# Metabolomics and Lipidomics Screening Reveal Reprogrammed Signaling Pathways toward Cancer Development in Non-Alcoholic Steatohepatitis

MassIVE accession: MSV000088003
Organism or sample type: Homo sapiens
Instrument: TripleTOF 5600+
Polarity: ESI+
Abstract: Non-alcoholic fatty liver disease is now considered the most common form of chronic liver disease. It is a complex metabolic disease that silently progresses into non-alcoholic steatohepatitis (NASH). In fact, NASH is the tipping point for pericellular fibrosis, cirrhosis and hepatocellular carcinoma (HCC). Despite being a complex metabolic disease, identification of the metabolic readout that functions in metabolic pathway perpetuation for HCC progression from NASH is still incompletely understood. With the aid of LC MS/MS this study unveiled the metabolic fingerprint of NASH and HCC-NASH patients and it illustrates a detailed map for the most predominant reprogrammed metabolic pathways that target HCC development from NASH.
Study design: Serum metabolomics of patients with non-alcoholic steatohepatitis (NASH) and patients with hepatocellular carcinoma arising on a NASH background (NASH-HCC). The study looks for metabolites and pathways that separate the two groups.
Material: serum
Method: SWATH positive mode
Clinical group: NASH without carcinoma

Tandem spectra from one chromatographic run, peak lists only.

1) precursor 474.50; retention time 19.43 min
227.2026 = 0.39
249.1863 = 0.24
267.1994 = 0.32
291.2318 = 0.29
331.2469 = 0.28
341.0204 = 0.31
341.3061 = 0.46
343.2641 = 0.31
375.3243 = 0.41
377.2706 = 0.25
385.3132 = 0.24
387.3253 = 0.28
401.3288 = 0.36
403.3260 = 0.54
409.3153 = 0.24
411.3244 = 0.34
419.3274 = 0.30
421.3300 = 0.31
427.3221 = 0.38
429.3363 = 0.42
431.3508 = 0.23
437.3431 = 0.64
439.3408 = 0.31
445.1195 = 0.30
445.3325 = 0.75
446.3390 = 0.32
447.3488 = 0.72
449.3484 = 0.24
455.3525 = 1.00
456.3534 = 0.41
459.3039 = 0.43
461.3290 = 0.80
462.3291 = 0.25
463.3411 = 0.97
464.3283 = 0.50
465.3496 = 0.85

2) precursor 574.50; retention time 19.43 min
279.1609 = 0.11
279.2328 = 0.12
301.1446 = 0.74
302.1502 = 0.13
317.1180 = 1.00
318.1189 = 0.19
319.1155 = 0.10
519.4092 = 0.15
535.3831 = 0.13
550.6295 = 0.13
551.3119 = 0.60
552.3174 = 0.17
554.3532 = 0.10
555.3732 = 0.10
556.3611 = 0.10
557.2605 = 0.11
557.3790 = 0.15
558.3889 = 0.12
559.2977 = 0.15
559.4023 = 0.13
559.4702 = 0.18
560.3965 = 0.09
561.3199 = 0.13
561.4889 = 0.14
562.3282 = 0.41
563.3389 = 0.39
564.3575 = 0.16
565.3578 = 0.28
566.3666 = 0.09
567.2897 = 0.50
568.2902 = 0.11
569.3119 = 0.19
570.3497 = 0.10
570.4315 = 0.11
571.3409 = 0.19
572.3635 = 0.11

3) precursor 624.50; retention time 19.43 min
184.0741 = 0.29
221.0830 = 0.16
281.0513 = 0.16
281.2495 = 0.15
355.0715 = 0.57
356.0722 = 0.22
357.0729 = 0.13
567.2887 = 0.25
589.2714 = 0.17
591.3817 = 0.15
601.4045 = 0.20
602.4183 = 0.12
603.4047 = 0.25
604.4056 = 0.18
605.2423 = 0.26
605.3528 = 0.13
606.4211 = 0.17
607.3777 = 0.23
608.3983 = 0.14
609.3748 = 0.18
610.1865 = 1.00
611.1824 = 0.68
611.3553 = 0.12
612.1846 = 0.43
613.1979 = 0.31
613.4286 = 0.14
615.4402 = 0.31
616.1785 = 0.31
616.4514 = 0.14
617.1750 = 0.13
617.4316 = 0.36
618.4208 = 0.31
619.4097 = 0.20
619.4889 = 0.40
620.4891 = 0.21
621.4293 = 0.17

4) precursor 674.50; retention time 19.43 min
165.0907 = 0.51
184.0719 = 1.00
341.0168 = 0.26
355.0737 = 0.28
425.3344 = 0.25
429.0839 = 0.26
430.0991 = 0.22
443.3474 = 0.31
461.3624 = 0.37
589.2642 = 0.17
605.2318 = 0.24
616.1758 = 0.26
637.4322 = 0.19
650.4421 = 0.19
652.4042 = 0.30
653.3903 = 0.22
654.4048 = 0.68
655.4039 = 0.46
656.3585 = 0.20
657.2925 = 0.32
657.3848 = 0.21
657.4629 = 0.18
659.3619 = 0.21
659.4214 = 0.42
661.4506 = 0.29
663.2009 = 0.17
663.4146 = 0.34
664.4281 = 0.21
664.4727 = 0.19
665.2131 = 0.21
665.4222 = 0.42
667.4470 = 0.29
668.4874 = 0.24
671.3792 = 0.29

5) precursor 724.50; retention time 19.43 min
184.0744 = 1.00
647.2311 = 0.21
663.1940 = 0.15
700.3801 = 0.16
701.3918 = 0.21
702.4147 = 0.14
703.4163 = 0.23
703.5616 = 0.29
704.4270 = 0.14
705.3502 = 0.14
706.3961 = 0.17
706.4987 = 0.41
708.4650 = 0.14
708.5757 = 0.14
709.4750 = 0.19
713.3834 = 0.22
713.5076 = 0.22
715.3282 = 0.18
715.4219 = 0.29
715.5336 = 0.14
716.5344 = 0.18
717.3422 = 0.15
718.4574 = 0.21
718.5536 = 0.24
719.3546 = 0.15
719.4662 = 0.14
721.5391 = 0.16
722.5017 = 0.85

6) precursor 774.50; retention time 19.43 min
184.0745 = 0.39
185.0773 = 0.03
737.4587 = 0.03
758.2241 = 0.03
758.5687 = 1.00
759.5734 = 0.50
760.5801 = 0.30
761.5809 = 0.12
762.5948 = 0.02
766.5424 = 0.09
767.5514 = 0.06
768.5662 = 0.03
769.5748 = 0.03
772.5921 = 0.02

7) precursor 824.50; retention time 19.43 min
184.0744 = 0.34
284.3346 = 0.04
479.2813 = 0.04
529.3391 = 0.07
679.1819 = 0.04
759.5812 = 0.04
761.4581 = 0.05
762.4501 = 0.04
763.4647 = 0.04
793.5286 = 0.05
800.5405 = 0.05
801.4563 = 0.04
802.4479 = 0.06
804.5399 = 0.09
804.5934 = 0.06
805.5236 = 0.08
806.5617 = 0.43
807.4882 = 0.06
807.5794 = 0.21
808.5889 = 0.50
809.5945 = 0.13
809.6458 = 0.04
810.5741 = 1.00
811.5918 = 0.56
812.5697 = 0.16
812.6396 = 0.06
813.5314 = 0.07
819.5355 = 0.04
819.6053 = 0.04
820.5274 = 0.21
821.4286 = 0.04
821.5365 = 0.10
822.5381 = 0.28

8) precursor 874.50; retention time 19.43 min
184.0732 = 0.07
464.3233 = 0.06
485.3364 = 0.06
513.3517 = 0.12
618.4568 = 0.12
663.2158 = 0.06
679.1486 = 0.09
743.2163 = 0.07
796.5234 = 0.19
797.5369 = 0.14
837.5556 = 0.09
850.6390 = 0.07
851.4975 = 0.08
852.4843 = 0.06
853.4047 = 0.17
854.5827 = 1.00
855.0454 = 0.11
855.5784 = 0.47
856.5048 = 0.08
856.5880 = 0.20
857.0851 = 0.07
857.4490 = 0.06
857.5814 = 0.15
859.5427 = 0.11
860.2219 = 0.07
860.5864 = 0.07
861.3855 = 0.06
863.5677 = 0.06
864.6188 = 0.11
865.3781 = 0.08
865.5234 = 0.08
866.4918 = 0.10
870.4662 = 0.07
870.6121 = 0.07
871.4373 = 0.08
871.5416 = 0.09

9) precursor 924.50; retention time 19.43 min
449.2849 = 0.14
482.3304 = 0.23
493.3488 = 0.19
499.2748 = 0.16
513.3481 = 0.22
530.3267 = 0.16
551.3166 = 0.19
562.3422 = 0.16
750.3237 = 0.30
752.3517 = 0.22
873.0515 = 0.24
889.3925 = 0.19
900.6120 = 0.46
904.4786 = 0.16
905.4366 = 0.16
905.5451 = 0.29
906.2892 = 0.15
906.5387 = 0.22
906.9137 = 0.16
907.2748 = 0.44
907.5051 = 0.22
907.5984 = 0.18
908.2256 = 0.19
908.3477 = 0.22
909.2587 = 0.19
909.4730 = 0.15
910.4984 = 0.27
913.5507 = 0.39
913.9404 = 0.22
918.9742 = 0.22
919.5308 = 1.00
920.5504 = 0.58
921.5480 = 0.41
922.0168 = 0.34
922.5047 = 0.17
922.6834 = 0.25

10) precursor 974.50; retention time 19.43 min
475.3011 = 0.28
482.3207 = 0.55
497.2640 = 0.23
501.2974 = 0.35
503.3388 = 0.39
504.3002 = 0.46
505.3033 = 0.37
508.3917 = 0.48
521.3259 = 0.21
529.3336 = 0.34
539.2882 = 0.24
547.3085 = 0.24
557.2631 = 0.43
558.2612 = 0.26
567.2653 = 0.36
649.2518 = 0.27
679.1710 = 0.24
768.3082 = 0.20
796.5339 = 0.66
952.6638 = 0.38
953.6401 = 0.29
954.6197 = 0.29
957.5298 = 0.25
959.5010 = 0.83
963.5753 = 1.00
964.1420 = 0.22
964.5564 = 0.22
965.5522 = 0.29
965.6873 = 0.47
966.5295 = 0.27
966.5989 = 0.25
967.5455 = 0.29
967.6738 = 0.33
969.5160 = 0.36
970.6121 = 0.25
971.6389 = 0.22

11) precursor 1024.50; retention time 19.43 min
479.3533 = 0.30
513.3542 = 0.52
518.3041 = 0.27
519.2112 = 0.27
520.3046 = 0.28
523.3350 = 0.27
524.3425 = 0.28
525.2572 = 0.51
529.3344 = 0.61
537.3463 = 0.39
543.3163 = 0.54
546.3521 = 0.29
548.2325 = 0.29
551.3176 = 0.51
557.2723 = 0.33
559.2650 = 0.28
562.3275 = 1.00
563.2041 = 0.58
586.3120 = 0.32
589.3010 = 0.38
962.8904 = 0.32
1003.6417 = 0.37
1004.9112 = 0.29
1005.6434 = 0.48
1007.6095 = 0.46
1008.5870 = 0.50
1010.7319 = 0.29
1012.6198 = 0.38
1013.6094 = 0.50
1014.8712 = 0.46
1015.5326 = 0.29
1016.5319 = 0.31
1016.6616 = 0.29
1017.6629 = 0.25
1019.5876 = 0.33
1022.6482 = 0.44

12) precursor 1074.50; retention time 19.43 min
284.3327 = 0.23
543.2802 = 0.15
562.3314 = 0.25
563.2159 = 0.27
567.2840 = 0.21
568.2781 = 0.14
573.2933 = 0.16
629.4097 = 0.12
1005.0878 = 0.16
1022.8091 = 0.24
1038.2136 = 0.18
1051.6212 = 0.48
1053.3607 = 0.17
1053.6094 = 0.26
1053.9565 = 0.84
1054.7483 = 0.26
1054.9618 = 1.00
1055.8246 = 0.13
1055.9210 = 0.13
1056.4763 = 0.24
1056.6562 = 0.21
1056.9365 = 0.19
1057.4221 = 0.13
1057.6731 = 0.42
1059.4712 = 0.20
1061.4800 = 0.16
1061.6097 = 0.27
1062.6163 = 0.40
1062.8110 = 0.13
1063.6548 = 0.29
1064.4783 = 0.13
1065.5614 = 0.48
1068.9338 = 0.19
1071.6366 = 0.13
1071.6967 = 0.16
1072.7510 = 0.32

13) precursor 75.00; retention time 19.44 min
50.0157 = 0.04
53.0035 = 0.16
53.0376 = 0.05
55.0559 = 0.02
56.0488 = 0.03
57.0327 = 0.03
58.0661 = 0.02
59.0489 = 1.00
60.0473 = 0.08
60.0833 = 0.03
61.0295 = 0.10
65.0391 = 0.03
69.0450 = 0.12
70.0613 = 0.04
72.0830 = 0.02
73.0629 = 0.03

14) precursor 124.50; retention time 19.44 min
55.0179 = 0.03
55.0551 = 0.04
58.0284 = 0.02
58.0655 = 0.22
59.0491 = 0.19
59.0732 = 0.09
60.0443 = 0.03
65.0387 = 1.00
66.0418 = 0.06
72.0799 = 0.10
73.0654 = 0.04
77.0395 = 0.06
78.0394 = 0.02
79.0554 = 0.05
80.0254 = 0.15
91.0543 = 0.06
92.0506 = 0.03
93.0343 = 0.24
93.0661 = 0.04
94.0338 = 0.02
100.0782 = 0.02
103.0519 = 0.02
105.0401 = 0.03
105.0696 = 0.02
106.0638 = 0.03
107.0685 = 0.05
108.0793 = 0.04
109.0124 = 0.06
114.0866 = 0.04
117.0694 = 0.03
118.0859 = 0.31
119.0889 = 0.05
120.0833 = 0.02
121.0290 = 0.94
122.0310 = 0.09
122.0946 = 0.10

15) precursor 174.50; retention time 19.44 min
59.0490 = 0.03
65.0380 = 0.15
66.0414 = 0.03
91.0541 = 0.06
93.0327 = 0.04
93.0683 = 0.03
102.0892 = 0.04
105.0703 = 0.03
107.0510 = 0.03
112.8958 = 0.02
115.0507 = 0.03
117.0591 = 0.05
119.0469 = 0.03
121.0274 = 0.17
122.0315 = 0.05
128.0586 = 0.03
129.0673 = 0.02
130.0662 = 0.03
135.0420 = 0.07
135.1115 = 0.03
141.0661 = 0.03
143.0728 = 0.03
149.0218 = 1.00
149.1190 = 0.03
150.0245 = 0.23
151.0261 = 0.03
156.0784 = 0.02
158.0966 = 0.06
158.1512 = 0.24
159.1565 = 0.04
162.1200 = 0.03
163.0391 = 0.02
163.1182 = 0.06
167.0839 = 0.03
170.0944 = 0.04
171.1453 = 0.03

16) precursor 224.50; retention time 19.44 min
57.0698 = 0.03
59.0500 = 0.02
65.0383 = 0.05
67.0536 = 0.02
73.0637 = 0.03
79.0525 = 0.03
91.0523 = 0.04
93.0331 = 0.03
93.0698 = 0.03
95.0837 = 0.02
105.0701 = 0.02
119.0827 = 0.03
121.0271 = 0.13
130.0744 = 0.02
131.0854 = 0.02
135.1163 = 0.03
143.0846 = 0.02
145.0974 = 0.03
149.0221 = 1.00
150.0250 = 0.14
159.0633 = 0.03
161.1302 = 0.03
163.1447 = 0.03
165.0530 = 0.02
173.0830 = 0.03
177.0513 = 0.03
187.1465 = 0.02
203.0640 = 0.02
203.1451 = 0.04
205.1588 = 0.14
206.1607 = 0.03
207.1730 = 0.03
214.0870 = 0.03
217.1087 = 0.05
219.1740 = 0.03
220.1770 = 0.05

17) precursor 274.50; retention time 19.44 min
57.0702 = 0.03
60.0811 = 0.03
121.0293 = 0.05
149.0233 = 1.00
150.0271 = 0.15
205.0867 = 0.08

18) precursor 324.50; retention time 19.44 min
59.0602 = 0.04
91.0542 = 0.05
98.9815 = 0.03
131.0818 = 0.04
133.0977 = 0.04
147.0790 = 0.09
149.0245 = 0.18
163.0758 = 0.03
165.9798 = 0.04
175.1122 = 0.10
176.1163 = 0.05
193.1229 = 0.03
205.0875 = 0.05
227.2026 = 0.10
253.1456 = 0.04
263.2366 = 0.06
264.2689 = 0.09
279.1553 = 0.08
279.2343 = 0.09
283.2339 = 0.04
295.2278 = 0.05
297.2425 = 0.04
300.9956 = 0.10
301.1417 = 0.62
302.1469 = 0.12
303.1580 = 0.04
304.3015 = 0.13
305.3035 = 0.04
307.2340 = 0.05
313.2531 = 0.04
317.1167 = 1.00
317.1829 = 0.04
318.1199 = 0.23
319.1147 = 0.17
319.2271 = 0.06
320.1171 = 0.07

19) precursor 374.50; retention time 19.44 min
106.0867 = 0.28
129.0202 = 0.20
133.1016 = 0.14
135.1180 = 0.14
145.1000 = 0.14
147.0786 = 0.11
149.0241 = 0.40
159.1159 = 0.11
163.0752 = 0.17
185.0827 = 0.30
195.1371 = 0.18
227.2013 = 0.63
259.1579 = 0.15
273.0729 = 0.17
299.1644 = 0.11
307.2656 = 0.25
313.2566 = 0.12
317.2513 = 0.11
329.2495 = 0.18
331.2653 = 0.39
333.2737 = 0.19
341.2475 = 0.24
343.2693 = 0.11
347.2607 = 0.14
349.2775 = 0.15
350.2972 = 0.22
355.0769 = 0.15
359.2576 = 0.13
361.2316 = 0.21
361.2917 = 0.21
362.2439 = 0.17
363.2912 = 0.13
365.2614 = 0.18
368.3187 = 1.00
369.3214 = 0.26
371.3113 = 0.14

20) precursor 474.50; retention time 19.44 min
227.2033 = 0.26
267.2005 = 0.25
331.2599 = 0.24
341.0155 = 0.30
341.3035 = 0.68
375.3225 = 0.37
385.3073 = 0.30
387.3242 = 0.45
401.3182 = 0.37
403.3189 = 0.44
405.3263 = 0.38
409.3102 = 0.35
411.3226 = 0.37
419.3223 = 0.33
421.3315 = 0.42
427.3181 = 0.48
429.3338 = 0.51
433.3354 = 0.23
437.3364 = 0.57
438.3366 = 0.23
439.3381 = 0.33
445.1224 = 0.25
445.3335 = 0.81
446.3331 = 0.48
447.3460 = 0.92
448.3513 = 0.27
449.3517 = 0.29
451.2791 = 0.23
455.3513 = 0.81
456.3542 = 0.30
459.2881 = 0.63
461.3242 = 0.91
462.3279 = 0.29
463.3417 = 0.95
464.3296 = 0.66
465.3529 = 1.00

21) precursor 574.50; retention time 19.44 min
279.2340 = 0.17
301.1432 = 1.00
302.1428 = 0.17
317.1164 = 0.79
318.1215 = 0.15
503.2534 = 0.16
515.3685 = 0.17
519.3974 = 0.22
525.2549 = 0.25
533.3857 = 0.25
535.3932 = 0.16
551.3212 = 0.83
552.3135 = 0.34
553.3202 = 0.20
553.3995 = 0.22
555.3581 = 0.31
556.3850 = 0.15
557.2611 = 0.15
557.3669 = 0.32
558.3808 = 0.18
559.2951 = 0.23
559.3793 = 0.19
559.4725 = 0.26
560.3465 = 0.22
560.4711 = 0.20
561.3213 = 0.31
561.4924 = 0.21
562.3268 = 0.92
563.3312 = 0.74
564.3316 = 0.39
565.3348 = 0.49
567.2859 = 0.68
568.2944 = 0.18
569.3005 = 0.35
571.3373 = 0.51
572.3580 = 0.16

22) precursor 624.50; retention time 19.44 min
184.0727 = 0.34
221.0831 = 0.17
281.0486 = 0.15
355.0695 = 0.66
356.0668 = 0.30
357.0672 = 0.21
417.3320 = 0.17
567.2846 = 0.32
589.2689 = 0.22
601.4122 = 0.23
602.3845 = 0.19
605.2384 = 0.26
605.3350 = 0.16
605.4133 = 0.17
606.4407 = 0.18
607.2449 = 0.18
607.3621 = 0.53
608.4211 = 0.16
609.4380 = 0.26
610.1834 = 1.00
611.1819 = 0.47
612.1791 = 0.56
613.1907 = 0.19
613.3173 = 0.20
614.1813 = 0.16
614.3654 = 0.16
615.4395 = 0.37
616.1690 = 0.38
616.4373 = 0.24
617.4382 = 0.41
618.4067 = 0.32
619.4045 = 0.21
619.4758 = 0.44
620.4180 = 0.19
621.4141 = 0.28
622.4456 = 0.19

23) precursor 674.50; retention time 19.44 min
165.0929 = 0.45
184.0721 = 1.00
341.0188 = 0.33
355.0678 = 0.21
429.0860 = 0.40
443.3471 = 0.36
461.3603 = 0.38
589.2631 = 0.23
599.2389 = 0.17
616.1741 = 0.30
625.2594 = 0.17
653.4760 = 0.20
654.4272 = 0.63
655.3873 = 0.59
657.2970 = 0.18
657.3659 = 0.28
658.2938 = 0.19
658.4537 = 0.25
659.3828 = 0.46
660.3934 = 0.29
661.4240 = 0.44
662.3895 = 0.18
663.2028 = 0.41
663.4415 = 0.38
664.4446 = 0.53
665.4643 = 0.23
666.4355 = 0.20
666.4812 = 0.20
667.4536 = 0.19
669.3549 = 0.23
671.3942 = 0.21

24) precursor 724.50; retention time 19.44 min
184.0748 = 1.00
423.1443 = 0.17
605.2390 = 0.15
637.1886 = 0.14
663.1953 = 0.18
681.1821 = 0.16
701.4340 = 0.18
702.4589 = 0.15
703.3887 = 0.23
703.5100 = 0.16
703.5746 = 0.25
705.4143 = 0.16
705.4651 = 0.26
705.6011 = 0.16
706.4474 = 0.14
706.5281 = 0.16
707.5266 = 0.20
708.4420 = 0.17
708.4858 = 0.24
709.4312 = 0.49
711.4482 = 0.18
713.4008 = 0.19
713.4930 = 0.50
714.4969 = 0.38
715.4288 = 0.17
715.5193 = 0.26
717.4519 = 0.15
717.5588 = 0.17
718.5661 = 0.32
719.4865 = 0.44
720.4846 = 0.16
721.1652 = 0.17
721.4693 = 0.18
722.4974 = 1.00

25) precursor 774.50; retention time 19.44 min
184.0739 = 0.40
185.0759 = 0.04
737.4612 = 0.05
756.5569 = 0.02
757.5688 = 0.02
758.2273 = 0.03
758.5714 = 1.00
759.5762 = 0.49
760.5820 = 0.32
761.5900 = 0.11
762.5862 = 0.03
766.5362 = 0.10
767.5385 = 0.06
768.5931 = 0.03

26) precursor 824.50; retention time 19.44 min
184.0725 = 0.36
284.3266 = 0.04
566.5217 = 0.04
665.2025 = 0.03
666.2228 = 0.03
758.5793 = 0.04
759.5398 = 0.04
761.4657 = 0.05
793.5200 = 0.06
800.5316 = 0.07
803.5849 = 0.04
804.5416 = 0.13
805.5323 = 0.11
806.5618 = 0.36
807.5701 = 0.21
808.5909 = 0.49
809.5855 = 0.25
810.5636 = 1.00
811.5709 = 0.63
812.5620 = 0.11
812.6151 = 0.07
813.5317 = 0.06
813.5831 = 0.07
814.6091 = 0.07
815.5485 = 0.09
817.4622 = 0.09
818.5913 = 0.06
819.5933 = 0.06
820.5270 = 0.24
821.5471 = 0.15
822.5345 = 0.25

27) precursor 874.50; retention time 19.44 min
284.3275 = 0.14
485.3075 = 0.10
487.3259 = 0.07
499.2811 = 0.07
513.3574 = 0.06
629.5084 = 0.06
648.4682 = 0.07
662.4132 = 0.06
666.4050 = 0.10
667.1891 = 0.06
796.5148 = 0.17
822.5510 = 0.06
850.5338 = 0.12
852.5336 = 0.12
853.5754 = 0.06
854.4692 = 0.08
854.5801 = 1.00
855.0463 = 0.11
855.5806 = 0.46
856.5742 = 0.25
857.5382 = 0.23
859.6371 = 0.12
860.6025 = 0.08
862.4753 = 0.11
862.6035 = 0.07
865.5263 = 0.08
866.6035 = 0.13
868.5342 = 0.08
870.4283 = 0.10
870.4695 = 0.07
870.5454 = 0.15
871.5786 = 0.09
872.4880 = 0.08

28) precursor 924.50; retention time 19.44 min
284.3292 = 0.21
461.3225 = 0.26
464.3329 = 0.20
473.2985 = 0.27
482.3193 = 0.31
483.3166 = 0.49
503.3066 = 0.30
560.4741 = 0.26
562.3194 = 0.42
616.1881 = 0.20
696.3671 = 0.23
710.3563 = 0.20
740.3427 = 0.34
750.3492 = 0.24
752.3566 = 0.20
796.5165 = 0.48
797.5286 = 0.52
812.2994 = 0.40
900.5538 = 0.26
901.5719 = 0.33
903.5185 = 0.33
905.5262 = 0.59
907.2419 = 0.35
908.2531 = 0.33
909.4937 = 0.33
913.5493 = 0.56
914.5922 = 0.37
915.4752 = 0.24
916.4948 = 0.41
919.5378 = 1.00
920.5387 = 0.96
920.6401 = 0.35
921.5212 = 0.50
921.9893 = 0.30
922.0457 = 0.26
922.5574 = 0.54

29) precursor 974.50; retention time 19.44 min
473.3608 = 0.62
483.3374 = 0.29
499.2948 = 0.33
502.3023 = 0.31
513.3596 = 0.49
519.3183 = 0.28
521.3367 = 0.29
543.3064 = 0.57
563.2287 = 0.33
573.2992 = 0.37
581.2650 = 0.30
589.2662 = 0.37
663.2044 = 0.65
692.3655 = 0.40
805.4583 = 0.32
904.2145 = 0.44
951.6970 = 0.41
954.6232 = 0.56
955.4544 = 0.47
955.6273 = 0.33
956.6972 = 0.34
957.0574 = 0.30
958.5172 = 0.33
959.6271 = 1.00
960.5652 = 0.78
961.6327 = 0.43
962.1330 = 0.50
963.5706 = 1.00
964.5814 = 0.30
964.9346 = 0.48
965.5368 = 0.30
966.6376 = 0.65
967.8438 = 0.39
970.3672 = 0.33
971.6390 = 0.43
972.6033 = 0.30

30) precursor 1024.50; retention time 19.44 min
521.3417 = 0.47
525.2461 = 0.87
529.3363 = 0.60
540.2422 = 0.39
542.2680 = 0.50
546.3649 = 0.70
547.2412 = 0.48
551.3097 = 0.80
555.2697 = 0.52
558.2373 = 0.35
562.3386 = 0.48
563.2177 = 0.64
567.2964 = 0.40
853.0328 = 0.37
1000.6191 = 0.38
1001.4233 = 0.40
1001.6395 = 0.55
1003.5830 = 0.68
1004.4959 = 0.40
1005.4360 = 0.55
1005.8884 = 0.70
1007.6072 = 0.68
1009.5598 = 1.00
1010.6895 = 0.48
1011.2972 = 0.70
1011.5824 = 0.70
1013.7418 = 0.35
1015.6111 = 0.35
1016.6711 = 0.81
1017.6806 = 0.68
1017.8826 = 0.63
1018.5428 = 0.80
1019.6315 = 0.55
1020.7321 = 0.60
1020.9174 = 0.35
1022.6164 = 0.45

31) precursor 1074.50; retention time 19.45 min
284.3333 = 0.36
521.2975 = 0.17
529.3263 = 0.13
546.3466 = 0.26
551.3907 = 0.13
562.3168 = 0.16
563.2123 = 0.21
564.3297 = 0.15
567.3047 = 0.25
595.3738 = 0.16
607.2617 = 0.16
796.5414 = 0.18
1047.5480 = 0.16
1050.6576 = 0.21
1052.8298 = 0.21
1053.5814 = 0.26
1053.9396 = 1.00
1054.7231 = 0.16
1054.7689 = 0.18
1054.9429 = 0.82
1055.5212 = 0.24
1055.9340 = 0.38
1056.9349 = 0.18
1058.7078 = 0.24
1059.5811 = 0.13
1059.6454 = 0.13
1062.6125 = 0.13
1063.3815 = 0.13
1063.6993 = 0.18
1065.6470 = 0.29
1066.5430 = 0.20
1066.8290 = 0.13
1067.5441 = 0.60
1069.5060 = 0.19
1070.6332 = 0.13
1071.5892 = 0.36

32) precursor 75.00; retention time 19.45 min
51.0252 = 0.03
52.0301 = 0.06
53.0016 = 0.17
53.0374 = 0.06
55.0533 = 0.03
56.0493 = 0.04
58.0630 = 0.08
59.0487 = 1.00
60.0499 = 0.09
60.0795 = 0.07
61.0299 = 0.10
62.0393 = 0.02
65.0379 = 0.04
69.0440 = 0.13
70.0634 = 0.04
72.0430 = 0.04
72.0784 = 0.03
73.0665 = 0.05

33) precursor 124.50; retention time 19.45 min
53.0031 = 0.02
55.0537 = 0.03
56.0484 = 0.03
58.0645 = 0.30
59.0482 = 0.23
59.0716 = 0.08
61.0649 = 0.02
65.0379 = 1.00
66.0406 = 0.06
67.0528 = 0.04
70.0656 = 0.04
72.0794 = 0.03
73.0640 = 0.06
77.0361 = 0.05
79.0525 = 0.05
80.0244 = 0.08
81.0595 = 0.03
89.0588 = 0.03
91.0524 = 0.07
93.0330 = 0.21
93.0551 = 0.02
94.0329 = 0.03
103.0535 = 0.02
104.0545 = 0.02
107.0605 = 0.05
109.0133 = 0.04
109.0777 = 0.06
110.0551 = 0.03
114.0902 = 0.05
118.0856 = 0.32
119.0864 = 0.06
120.0820 = 0.05
121.0272 = 0.77
121.0859 = 0.05
122.0315 = 0.08
122.0960 = 0.07

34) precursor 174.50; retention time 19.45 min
57.0689 = 0.04
65.0378 = 0.14
66.0410 = 0.04
69.0685 = 0.04
73.0632 = 0.04
91.0524 = 0.06
92.0498 = 0.04
93.0327 = 0.05
102.0909 = 0.05
105.0316 = 0.04
105.0695 = 0.07
107.0817 = 0.04
115.0520 = 0.04
119.0471 = 0.05
121.0280 = 0.20
122.0337 = 0.05
128.0611 = 0.06
131.0648 = 0.04
135.0445 = 0.09
135.1017 = 0.10
145.0889 = 0.07
146.0790 = 0.06
148.0740 = 0.04
149.0218 = 1.00
150.0236 = 0.22
152.1413 = 0.04
153.0689 = 0.04
157.0858 = 0.05
158.0978 = 0.06
158.1531 = 0.28
159.1541 = 0.06
160.1118 = 0.04
161.0809 = 0.04
162.1079 = 0.06
163.0359 = 0.05
170.0940 = 0.07

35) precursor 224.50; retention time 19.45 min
57.0704 = 0.05
65.0396 = 0.06
69.0701 = 0.02
77.0385 = 0.02
79.0546 = 0.04
80.0271 = 0.02
81.0700 = 0.03
91.0549 = 0.05
93.0350 = 0.03
93.0700 = 0.04
95.0856 = 0.03
105.0708 = 0.04
107.0862 = 0.03
117.0694 = 0.03
119.0857 = 0.03
121.0287 = 0.15
123.1182 = 0.02
129.0686 = 0.02
131.0887 = 0.03
133.1022 = 0.03
135.0833 = 0.03
145.1007 = 0.06
149.0247 = 1.00
150.0275 = 0.10
159.0660 = 0.06
165.0606 = 0.03
177.0572 = 0.02
203.1432 = 0.02
205.1605 = 0.17
207.1726 = 0.03
209.1540 = 0.02
214.0925 = 0.03
217.1099 = 0.03
219.1767 = 0.04
220.1824 = 0.05
221.0853 = 0.02

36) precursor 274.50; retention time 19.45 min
57.0703 = 0.03
60.0812 = 0.03
121.0294 = 0.05
149.0235 = 1.00
150.0273 = 0.16
205.0870 = 0.08
206.0901 = 0.02

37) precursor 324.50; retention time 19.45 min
69.0694 = 0.04
91.0530 = 0.05
112.8954 = 0.05
119.0829 = 0.04
133.0933 = 0.06
147.0796 = 0.14
149.0218 = 0.18
163.0724 = 0.06
175.1124 = 0.12
191.1346 = 0.05
193.1229 = 0.05
197.9275 = 0.04
205.0872 = 0.07
227.1992 = 0.16
264.2662 = 0.09
279.1603 = 0.07
279.2271 = 0.10
281.2446 = 0.04
283.2599 = 0.04
297.2352 = 0.05
298.2613 = 0.05
300.9929 = 0.08
301.1436 = 0.62
302.1474 = 0.16
304.2986 = 0.21
305.2461 = 0.05
307.2251 = 0.05
307.2620 = 0.04
309.2591 = 0.04
312.3248 = 0.04
314.3445 = 0.05
317.1158 = 1.00
318.1205 = 0.29
319.1173 = 0.15
319.2233 = 0.05
320.2272 = 0.06

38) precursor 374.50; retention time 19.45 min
88.0757 = 0.15
106.0859 = 0.31
129.0190 = 0.17
135.1168 = 0.23
149.0240 = 0.57
163.0725 = 0.27
185.0797 = 0.30
195.1366 = 0.24
227.2017 = 0.55
249.1852 = 0.14
259.1530 = 0.24
273.0693 = 0.36
305.2494 = 0.13
308.2670 = 0.16
313.2473 = 0.16
317.2422 = 0.16
319.2585 = 0.16
329.2440 = 0.24
331.2630 = 0.57
341.2454 = 0.17
343.2671 = 0.19
349.2774 = 0.38
350.3073 = 0.14
355.2668 = 0.26
359.2574 = 0.16
361.2318 = 0.24
361.3046 = 0.19
362.2325 = 0.15
363.2925 = 0.22
364.2525 = 0.16
365.2708 = 0.28
366.2941 = 0.18
368.3138 = 1.00
369.3189 = 0.25
371.0948 = 0.14
371.2349 = 0.19

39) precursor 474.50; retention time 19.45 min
147.0666 = 0.21
227.1994 = 0.22
249.1876 = 0.21
267.1947 = 0.23
277.2158 = 0.24
341.0208 = 0.38
341.3084 = 0.79
343.2627 = 0.31
375.3282 = 0.30
379.2883 = 0.22
387.3274 = 0.21
403.3186 = 0.46
411.3230 = 0.30
419.3243 = 0.29
421.3305 = 0.30
427.3235 = 0.43
429.0897 = 0.24
429.3333 = 0.58
437.3433 = 0.65
438.3412 = 0.28
439.3456 = 0.24
443.3111 = 0.22
445.1225 = 0.39
445.3328 = 0.61
446.3356 = 0.23
447.3481 = 0.59
455.3564 = 0.79
456.3548 = 0.40
459.3032 = 0.41
461.3263 = 1.00
462.3334 = 0.25
463.3442 = 0.88
464.3206 = 0.69
465.3460 = 0.72
466.3552 = 0.26
467.3571 = 0.21

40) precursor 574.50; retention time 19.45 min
279.2353 = 0.15
301.1410 = 0.79
302.1438 = 0.13
317.1184 = 0.93
318.1201 = 0.22
503.2465 = 0.19
519.3994 = 0.22
520.4058 = 0.16
525.2546 = 0.15
533.3870 = 0.16
550.3822 = 0.18
550.6293 = 0.13
551.3134 = 0.68
552.3253 = 0.21
553.3276 = 0.21
553.4039 = 0.17
555.3674 = 0.17
557.3080 = 0.16
557.3699 = 0.18
559.4774 = 0.21
560.4785 = 0.17
561.3167 = 0.31
561.4115 = 0.13
561.4932 = 0.23
562.3275 = 1.00
563.3345 = 0.74
564.3600 = 0.35
565.3403 = 0.29
565.4274 = 0.14
567.2863 = 0.46
569.3191 = 0.26
569.4197 = 0.14
570.4146 = 0.22
571.3440 = 0.32
572.3593 = 0.26
